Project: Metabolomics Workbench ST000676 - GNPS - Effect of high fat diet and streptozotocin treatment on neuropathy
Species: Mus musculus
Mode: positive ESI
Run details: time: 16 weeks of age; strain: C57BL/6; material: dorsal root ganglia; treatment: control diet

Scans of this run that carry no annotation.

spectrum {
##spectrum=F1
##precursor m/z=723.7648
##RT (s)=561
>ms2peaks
MZ=88.1122 int=3
MZ=337.2740 int=15
MZ=338.2750 int=15
MZ=338.2969 int=4
MZ=339.2904 int=10
MZ=340.2965 int=7
MZ=423.3817 int=6
MZ=424.3879 int=8
MZ=425.3965 int=22
MZ=426.4062 int=23
MZ=495.2748 int=4
MZ=551.3267 int=8
MZ=607.3870 int=7
MZ=625.5191 int=3
MZ=636.6420 int=3
MZ=663.4555 int=39
MZ=688.6304 int=100
MZ=706.4985 int=4
MZ=706.6394 int=9
MZ=723.7750 int=12
}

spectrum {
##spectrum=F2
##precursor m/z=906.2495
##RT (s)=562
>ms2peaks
MZ=184.0698 int=1
MZ=207.0346 int=1
MZ=221.0789 int=1
MZ=221.0880 int=3
MZ=266.9932 int=1
MZ=281.0392 int=1
MZ=281.0547 int=2
MZ=281.0731 int=2
MZ=341.0203 int=4
MZ=355.0729 int=9
MZ=429.0885 int=10
MZ=503.1346 int=1
MZ=580.5798 int=2
MZ=818.8210 int=5
MZ=902.7440 int=1
MZ=906.2540 int=100
}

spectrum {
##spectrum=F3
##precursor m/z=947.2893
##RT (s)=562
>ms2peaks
MZ=59.0644 int=7
MZ=382.4285 int=8
MZ=739.6620 int=2
MZ=863.6349 int=5
MZ=863.6584 int=5
MZ=922.7000 int=2
MZ=922.7319 int=10
MZ=922.7621 int=5
MZ=947.2783 int=100
}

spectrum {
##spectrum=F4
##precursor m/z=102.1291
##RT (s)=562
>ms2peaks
MZ=58.0681 int=7
MZ=60.0473 int=82
MZ=60.0843 int=28
MZ=74.0977 int=4
MZ=102.1280 int=100
}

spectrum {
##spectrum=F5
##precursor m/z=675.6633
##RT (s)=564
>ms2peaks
MZ=360.3520 int=14
MZ=640.6274 int=100
MZ=675.6654 int=19
}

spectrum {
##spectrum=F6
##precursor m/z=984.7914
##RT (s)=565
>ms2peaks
MZ=184.0679 int=1
MZ=184.0804 int=1
MZ=285.2421 int=1
MZ=311.2401 int=3
MZ=313.2691 int=9
MZ=391.2818 int=2
MZ=427.2916 int=4
MZ=427.3185 int=1
MZ=523.4681 int=14
MZ=549.4852 int=2
MZ=604.4749 int=3
MZ=623.5038 int=1
MZ=822.8235 int=1
MZ=901.7372 int=21
MZ=902.6498 int=1
MZ=924.7004 int=1
MZ=924.7276 int=7
MZ=926.7308 int=18
MZ=926.7797 int=2
MZ=926.8040 int=5
MZ=954.6815 int=1
MZ=984.8035 int=100
}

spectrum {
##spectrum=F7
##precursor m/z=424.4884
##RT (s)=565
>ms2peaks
MZ=57.0717 int=2
MZ=282.3187 int=5
MZ=284.3286 int=5
MZ=300.3259 int=39
MZ=407.3224 int=1
MZ=424.4870 int=100
}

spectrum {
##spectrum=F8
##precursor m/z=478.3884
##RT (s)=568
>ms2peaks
MZ=88.1133 int=100
MZ=478.3842 int=96
}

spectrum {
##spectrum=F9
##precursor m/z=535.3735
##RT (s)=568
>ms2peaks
MZ=88.1139 int=1
MZ=123.1241 int=3
MZ=197.0774 int=25
MZ=285.2577 int=4
MZ=415.2000 int=6
MZ=535.3697 int=100
}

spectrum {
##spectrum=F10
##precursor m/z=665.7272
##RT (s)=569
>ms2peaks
MZ=88.1130 int=5
MZ=440.1967 int=8
MZ=441.2134 int=3
MZ=480.5653 int=5
MZ=496.2534 int=4
MZ=497.2761 int=15
MZ=550.5056 int=6
MZ=552.3237 int=8
MZ=553.3281 int=12
MZ=578.6196 int=100
MZ=608.3795 int=7
MZ=609.3962 int=14
MZ=630.5272 int=5
MZ=630.5549 int=4
}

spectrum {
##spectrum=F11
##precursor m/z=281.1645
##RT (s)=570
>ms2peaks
MZ=121.0282 int=4
MZ=122.0324 int=3
MZ=149.0236 int=53
MZ=150.0272 int=89
MZ=151.0285 int=100
MZ=205.0881 int=4
MZ=206.0896 int=8
MZ=207.0925 int=21
MZ=281.1647 int=29
}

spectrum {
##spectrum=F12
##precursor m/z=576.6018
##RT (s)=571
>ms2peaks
MZ=149.0212 int=1
MZ=206.0839 int=1
MZ=264.2618 int=1
MZ=264.2746 int=2
MZ=279.1708 int=2
MZ=280.1610 int=2
MZ=282.2825 int=1
MZ=298.3462 int=7
MZ=298.3692 int=1
MZ=310.3443 int=1
MZ=334.3354 int=1
MZ=480.5176 int=1
MZ=480.5551 int=14
MZ=480.5730 int=2
MZ=481.5560 int=2
MZ=481.5668 int=1
MZ=482.5455 int=1
MZ=482.5715 int=1
MZ=548.6180 int=2
MZ=550.6017 int=1
MZ=558.5934 int=3
MZ=576.6080 int=100
}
